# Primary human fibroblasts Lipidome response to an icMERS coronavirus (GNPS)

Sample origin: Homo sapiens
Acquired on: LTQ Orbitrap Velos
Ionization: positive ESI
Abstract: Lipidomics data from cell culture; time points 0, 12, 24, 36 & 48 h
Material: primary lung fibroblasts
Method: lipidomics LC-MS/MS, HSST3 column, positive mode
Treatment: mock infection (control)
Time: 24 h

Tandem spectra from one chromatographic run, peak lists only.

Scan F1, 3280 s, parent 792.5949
MZ	651.6215	184.0168	607.6732	612.6967	264.2588	652.2697
Height	999	510	175	106	50	43

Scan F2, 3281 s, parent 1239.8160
MZ	1222.3741	633.3727	942.5155	887.7159	577.2682	1223.0974	1231.0616	940.7321	1164.0588	1209.9503	898.6287	932.8781	1101.1737	1015.9680	634.4384	628.6007	758.7262	586.2843
Height	999	371	283	272	267	232	214	214	205	204	200	194	192	179	172	161	159	155

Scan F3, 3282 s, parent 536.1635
MZ	299.0611	281.0505	149.0446	415.0357	344.9759	359.0278	167.0551	221.0840	223.0632	341.0172	326.9649	239.0946	225.0425	147.0654
Height	999	695	582	424	269	160	151	126	115	105	78	67	51	45

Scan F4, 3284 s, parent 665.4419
MZ	647.6665	609.5023	646.6955	607.7062	608.5279	630.6905	648.7046	184.0582	629.6587	605.6921	553.5067	535.6129	619.5214	610.4186	606.8166	552.7041	631.5771	441.3483
Height	999	974	410	352	325	263	238	203	112	106	98	91	70	70	63	59	59	50

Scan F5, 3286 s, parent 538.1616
MZ	417.0336	301.0581	299.0608	149.0445	283.0477	281.0504	300.0615	505.1046	282.0506	361.0249	416.0358	151.0412	167.0550	346.9732	415.0349	221.0835	343.0140	223.0642
Height	999	970	838	678	653	555	411	268	260	220	184	181	165	139	136	126	119	107

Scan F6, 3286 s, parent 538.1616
MZ	521.1166	505.1658	283.0745	281.0903	282.1195
Height	999	353	110	84	51

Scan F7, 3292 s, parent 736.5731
MZ	184.0729	185.0766	186.0773
Height	999	250	105

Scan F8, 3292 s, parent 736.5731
MZ	184.0318	185.0194	186.0205	378.2238
Height	999	265	100	52

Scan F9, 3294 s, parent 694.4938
MZ	184.0221	570.5797	184.9901	637.3777	638.4296	676.6757	675.8358	607.4055	186.0067	677.6033
Height	999	363	255	190	165	127	77	70	61	53

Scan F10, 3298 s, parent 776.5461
MZ	184.0726	186.0770	185.0762	386.2759	387.2794	635.4979	385.2747	187.0812	391.2768
Height	999	288	287	163	121	78	66	46	43

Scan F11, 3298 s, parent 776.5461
MZ	391.2918	390.2905	392.2794	758.6313	386.2836	387.2726	385.2635	184.0063	591.5636	635.6022	757.6218	185.0140	186.0155
Height	999	732	479	406	351	198	168	149	75	58	58	52	42

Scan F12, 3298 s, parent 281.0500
MZ	281.0503	265.0189	266.9983	251.0034
Height	999	106	23	5

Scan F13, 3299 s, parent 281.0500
MZ	263.2528	168.1753	207.1237	206.1583	181.2288	235.2269	155.1831	264.2456	180.2149	169.2133	149.1980	205.1085	253.3020
Height	999	263	199	162	118	70	69	69	64	62	50	48	47

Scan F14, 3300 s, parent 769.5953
MZ	184.0490	710.5671	628.6329	709.5471	185.0053
Height	999	180	170	148	122

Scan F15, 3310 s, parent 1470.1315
MZ	735.6721	734.6825	736.6453	749.6986	748.6947	918.7620	917.7336	1410.2178
Height	999	860	273	149	126	65	50	48

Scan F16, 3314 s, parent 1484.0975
MZ	760.6711	749.8485	736.7280	748.7303	716.6831	768.7097	735.7156	735.0111	747.6627	718.7935	730.5099	766.7357	721.7446	1424.6526
Height	999	109	104	103	88	86	82	73	70	56	49	48	43	41

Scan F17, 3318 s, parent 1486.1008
MZ	761.8204	762.7505	768.7484	760.7788	718.6534	782.6888	734.7694	808.8580	794.7756	860.8407	858.8610	1415.2053	769.7175	835.1357	909.8695	1484.3290	877.8641	1389.8184
Height	999	782	549	447	237	205	107	103	100	95	91	84	80	69	69	69	67	66

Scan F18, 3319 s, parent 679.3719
MZ	623.4650	323.3660	662.4630	567.3901	322.0535	661.7847	305.3307
Height	999	390	259	254	140	105	67

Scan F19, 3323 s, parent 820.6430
MZ	184.0773	679.6681	761.5945	185.1313	637.7231	678.6412	762.7504	677.7815	802.7854
Height	999	615	503	129	97	58	54	49	49

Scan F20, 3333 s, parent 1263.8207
MZ	972.8977	971.9286	956.8257	1246.1089	916.9630	1217.1655	1232.3177	632.7899	1208.2874	808.6328	1184.9049	355.0913	768.4434	344.1693	1067.9873	1221.0780	757.2467
Height	999	345	266	240	182	175	160	100	94	83	72	67	60	57	48	47	42

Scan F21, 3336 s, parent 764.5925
MZ	184.0729	186.0773	185.0766	187.0806
Height	999	450	431	106

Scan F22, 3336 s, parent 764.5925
MZ	184.0812	185.0997	186.0803	187.0925	721.5780
Height	999	560	530	111	42

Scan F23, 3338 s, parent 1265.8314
MZ	1062.8943	576.6903	900.7517	558.6654	264.3096	1246.9436	309.3328	1248.6073	1234.0027	282.2725	639.6188	1119.0297	987.4624	610.4292	703.7144	753.6189	1008.8505	908.6412
Height	999	880	267	239	139	108	98	81	78	78	74	71	70	65	63	62	58	52

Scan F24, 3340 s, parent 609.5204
MZ	355.0769	279.2756	591.6380	590.7488	305.3377	553.4401	592.5236	281.1813	371.0729	577.1686	221.1316	269.2754	593.2645
Height	999	407	344	228	113	109	68	67	67	51	50	49	42

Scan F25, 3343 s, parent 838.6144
MZ	184.0203	653.5872	184.9845	185.9783	262.0215
Height	999	624	270	92	45

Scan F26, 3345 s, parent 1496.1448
MZ	761.7032	735.6862	760.7103	734.7278	762.7042	736.6975	775.7231	749.7106	774.7190	748.6856	944.7837	1436.2783	918.8462	1437.3260	943.7675	917.7517	733.9558	776.7986
Height	999	937	876	839	274	238	162	151	136	109	79	73	59	52	50	48	46	44

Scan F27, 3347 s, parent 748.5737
MZ	184.0608	364.2992	385.2964	730.6490
Height	999	819	316	172

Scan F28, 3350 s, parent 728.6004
MZ	184.0726	146.9813	338.2748	255.2311	264.2661	121.1004	710.6155	123.1150	259.0327
Height	999	118	113	93	84	58	56	50	45

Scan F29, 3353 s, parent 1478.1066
MZ	760.7095	718.6631	774.6002	732.7014	1419.2145	943.7524	761.6881	1186.9927
Height	999	705	130	103	76	55	55	48

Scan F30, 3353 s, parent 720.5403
MZ	579.5788	184.0283	578.6321	185.0099	577.6005
Height	999	898	202	119	110

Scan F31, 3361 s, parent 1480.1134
MZ	762.6476	718.7079	761.6835	719.7596	760.6565	577.6340	720.7258	1421.3276	734.7802	378.3161	732.7413	746.8066	954.6740	733.7618	775.8340	693.7792	748.6361	744.6868
Height	999	769	713	655	599	527	458	173	144	100	100	97	95	88	85	77	73	65

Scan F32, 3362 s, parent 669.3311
MZ	652.1988	295.2548	339.9903	650.6673	277.2724
Height	999	991	281	113	94

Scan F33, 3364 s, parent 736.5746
MZ	184.0727	185.0764	186.0771
Height	999	247	107

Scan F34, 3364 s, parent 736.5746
MZ	183.9858	185.0069	185.9890	556.6823
Height	999	266	130	54

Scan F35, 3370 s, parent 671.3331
MZ	654.3721	295.2911	297.2857	296.3096	653.6135	342.0723	340.0487	652.4395	341.0767
Height	999	442	274	217	214	213	115	63	52

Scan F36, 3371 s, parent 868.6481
MZ	683.6779	810.7126	850.8406	613.6316	504.5082	808.9946	246.1190	612.7144	851.7277	736.8278	836.6451	305.3026	727.8226	480.5168	603.7323	737.8168	586.5961	484.5328
Height	999	933	238	232	176	137	83	76	65	57	56	54	53	52	52	47	45	45

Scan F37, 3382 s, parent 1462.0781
MZ	603.6053	577.5759	744.5931	718.6476	604.2338
Height	999	669	612	392	51

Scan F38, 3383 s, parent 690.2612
MZ	184.0728	326.2759	340.2917	339.2887	325.2728	327.2798	341.2938	95.0852	549.5355	109.1016
Height	999	155	140	115	113	84	79	49	43	40

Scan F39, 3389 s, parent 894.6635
MZ	184.0728	591.5279	649.5153	185.0765	186.0774	709.9481	435.0399	853.4014	109.1008	510.0555
Height	999	124	119	119	75	50	49	47	46	45

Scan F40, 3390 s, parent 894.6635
MZ	763.6761	876.6162	836.7871	709.6989	762.7388	639.6079	753.6989	773.7111	835.5980	810.7372	858.5951	605.6904	638.7473	649.6172	591.6654	711.5984	877.6089	859.7830
Height	999	513	511	488	424	336	329	210	192	173	162	135	129	119	118	106	90	89

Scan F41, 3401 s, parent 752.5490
MZ	611.6175	393.3417	390.3362	392.3251	734.6488	394.3290	360.3043	365.3206	363.3428	361.3023	364.3299	359.3073	366.2754	391.3100	389.3896	388.3703
Height	999	606	491	474	452	342	167	161	153	135	126	95	92	91	65	64

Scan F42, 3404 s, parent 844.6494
MZ	184.0726	309.2778	283.2633	281.2468	307.2656	582.6957	717.3595	446.4597	155.8769	489.9574	684.7465	278.2310	212.9889	228.2642	628.3047	382.0059	199.1538	523.3599
Height	999	197	139	127	110	90	74	68	67	65	65	62	61	60	59	59	58	56

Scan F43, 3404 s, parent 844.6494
MZ	786.6750	659.6580	703.6549	785.6959	809.7762	827.7084	826.7550	184.1298	838.7605
Height	999	511	268	158	84	77	70	67	45

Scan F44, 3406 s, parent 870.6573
MZ	309.2779	307.2621	184.0727	95.0853
Height	999	707	186	45

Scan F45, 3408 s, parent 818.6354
MZ	633.6846	677.6650	184.0785	759.7305	760.6685	563.6778	775.6378	800.6844
Height	999	817	361	225	113	82	75	68

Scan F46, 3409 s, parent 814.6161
MZ	184.0729	185.0452	186.0605	755.6158	771.6309	673.6254	629.6788
Height	999	268	103	82	77	55	49

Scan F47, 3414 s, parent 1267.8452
MZ	1250.1201	958.9558	1214.1492	811.7000	1209.7965	887.3733	1155.7346	1223.9016	1082.0573	701.6157	555.3583	1207.9979	691.6142	1212.1514	979.8521	1090.4084	786.6177	442.2566
Height	999	294	174	159	154	153	140	131	128	122	116	113	102	96	95	94	93	86

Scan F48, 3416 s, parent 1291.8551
MZ	1000.9315	999.9268	998.9830	1274.1367	998.2220	602.6948
Height	999	508	390	138	62	56

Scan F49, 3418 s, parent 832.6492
MZ	184.0727	649.5137	146.9813	627.5316	773.5032	341.3033
Height	999	455	261	73	58	40

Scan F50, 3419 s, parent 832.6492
MZ	773.6411	649.5995	789.6169	184.0572	691.6609	773.0110
Height	999	175	132	62	48	45

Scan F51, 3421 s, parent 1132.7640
MZ	309.2893	1114.9578	1100.9395	506.5019	1106.2328	1115.8705	480.3163	710.7798	628.7213	498.4552	1072.7985	869.0454	646.7628	271.1631	523.4403	572.5143	960.9692	796.6086
Height	999	728	431	394	290	201	194	182	181	174	160	150	149	147	138	135	133	130

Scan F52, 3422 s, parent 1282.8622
MZ	1264.8771	1258.5139	956.2838	1266.4611	874.7932	1192.9637	1205.4066	810.7341	595.5749	865.4585	655.1654	786.7708	400.0040	1183.7094	653.6045	917.7529	1065.8535	899.0886
Height	999	949	536	525	473	438	436	363	349	337	331	305	301	279	265	265	265	264

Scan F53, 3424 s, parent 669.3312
MZ	652.2224	295.3065	340.0465	650.7674	277.2850	613.4968
Height	999	799	254	136	82	65

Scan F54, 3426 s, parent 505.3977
MZ	487.5046	449.4568	393.4465	253.2486	284.2659	252.2178	235.1913	488.5079	496.9417	379.3719	469.5726	267.3123	447.4539	486.4536	421.3449	445.4680	151.0850	475.5746
Height	999	147	142	135	125	112	108	96	95	83	79	76	75	71	70	69	62	54

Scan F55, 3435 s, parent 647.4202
MZ	591.3579	535.2949	647.4209	479.2326
Height	999	679	670	123

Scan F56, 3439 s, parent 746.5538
MZ	184.0368	605.6074	184.9588	604.6906	603.6030	606.4409
Height	999	830	134	133	73	42

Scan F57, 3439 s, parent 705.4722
MZ	184.0783	687.7268	686.7207	311.3116	227.2851	365.3726	564.7338	366.3268	185.0614	647.6143	649.5558	312.2640	364.3168	255.2281	391.3394	645.5442	688.6849	392.4324
Height	999	347	209	181	168	164	125	117	112	103	94	74	73	56	54	48	48	46

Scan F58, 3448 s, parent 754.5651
MZ	164.0077	613.5147	591.5327	711.4915	120.9658	390.3072	391.3099	184.0728	389.3041	146.9811	571.4664	145.9972	365.2647
Height	999	940	688	400	398	268	188	145	128	61	50	46	45

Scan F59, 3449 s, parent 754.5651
MZ	365.2839	364.2941	711.5592	613.5668	390.3278	366.2578	736.6539	391.3294	389.3349	695.5870	735.6846
Height	999	805	597	526	517	496	450	367	252	120	93

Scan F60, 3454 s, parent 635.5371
MZ	579.4338	307.3638	618.6003	523.3621	617.6597	580.0847
Height	999	347	125	123	116	44

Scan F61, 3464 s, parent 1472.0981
MZ	629.6725	770.5929	702.6180	992.9446	364.2898
Height	999	793	160	94	53

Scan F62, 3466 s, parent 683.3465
MZ	666.2135	309.3159	340.0324	664.7131	291.3166	537.6390	627.5519	552.6791	584.6185	626.5905	562.7117	559.7208
Height	999	889	240	152	118	112	111	109	53	48	47	43

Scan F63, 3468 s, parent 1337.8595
MZ	1320.3243	770.6807	801.0320	971.5560	970.9054	786.9403	1168.2047	283.2394	857.7861	1133.0249	1266.2263	1053.9263	789.8196	929.9739	630.7740	1323.0024	752.7418	702.4288
Height	999	684	656	502	434	382	382	374	304	297	289	278	277	264	260	240	229	227

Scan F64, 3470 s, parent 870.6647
MZ	685.7773	852.7992	729.7761	812.7990	309.3217	811.6881	307.3457	810.7382	834.8577	853.7090	184.0602	490.4604	729.0570	614.6681	615.7100	625.3305	838.9032	600.8382
Height	999	348	239	234	229	175	132	103	88	86	76	74	74	56	54	51	51	47

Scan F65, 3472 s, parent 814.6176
MZ	184.0286	185.0060	771.5649	186.0585	629.6309	755.5903
Height	999	254	163	99	49	46

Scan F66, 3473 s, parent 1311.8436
MZ	746.7246	744.6906	760.8956	1055.9189	566.6898	1296.2800	745.6828	1293.6293	1109.1224	711.5294	1252.2573	1226.1814	857.6909	1207.9918	568.6425	482.3517	786.4626	1021.9370
Height	999	417	185	184	170	163	161	141	137	109	108	106	93	90	89	87	79	76

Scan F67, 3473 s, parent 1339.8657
MZ	774.7010	800.6207	1322.1140	772.6783	899.8268	1282.0172	755.5969	1137.3037	528.6042	775.3083	775.9550	566.7168	1158.7931	1321.3969	809.8822	972.7013	1303.2786	715.4241
Height	999	348	119	117	104	102	100	93	81	73	69	68	67	66	62	55	54	53

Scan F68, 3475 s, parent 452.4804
MZ	424.5178	434.5075	435.4811	312.3738	425.1649
Height	999	185	83	59	49

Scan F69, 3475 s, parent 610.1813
MZ	355.0689	285.0088	221.0838	299.0609	149.0445	239.0943	281.0504	400.9837	415.0353	418.9943	344.9756	266.9980	167.0550
Height	999	270	269	207	166	157	137	115	104	72	45	42	41

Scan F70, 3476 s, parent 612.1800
MZ	357.0665	355.0691	356.0695	221.0838	285.0088	149.0445	287.0062	299.0609	239.0942	402.9816	301.0581	286.0094	281.0503	417.0335	223.0801	283.0475	420.9922	300.0612
Height	999	659	441	336	318	295	247	223	197	172	171	156	139	128	124	107	104	95

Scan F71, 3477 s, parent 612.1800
MZ	357.0752	355.1222	356.1080	579.1807	373.0847	357.7493	595.1196	281.0792	283.0511	221.0867	371.1337
Height	999	621	532	89	60	57	53	45	43	43	42

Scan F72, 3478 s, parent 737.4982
MZ	368.3511	184.0728	123.1165	185.0764	311.2932	186.0773	116.1067	295.3178	394.3669
Height	999	314	163	104	82	77	64	43	41

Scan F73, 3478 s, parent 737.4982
MZ	368.3997	613.6854	184.0970	719.7415	690.6086	311.3224	185.1146	720.7642
Height	999	139	115	102	58	47	43	42

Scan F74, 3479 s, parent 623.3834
MZ	511.2599	567.3217	455.1969
Height	999	280	244
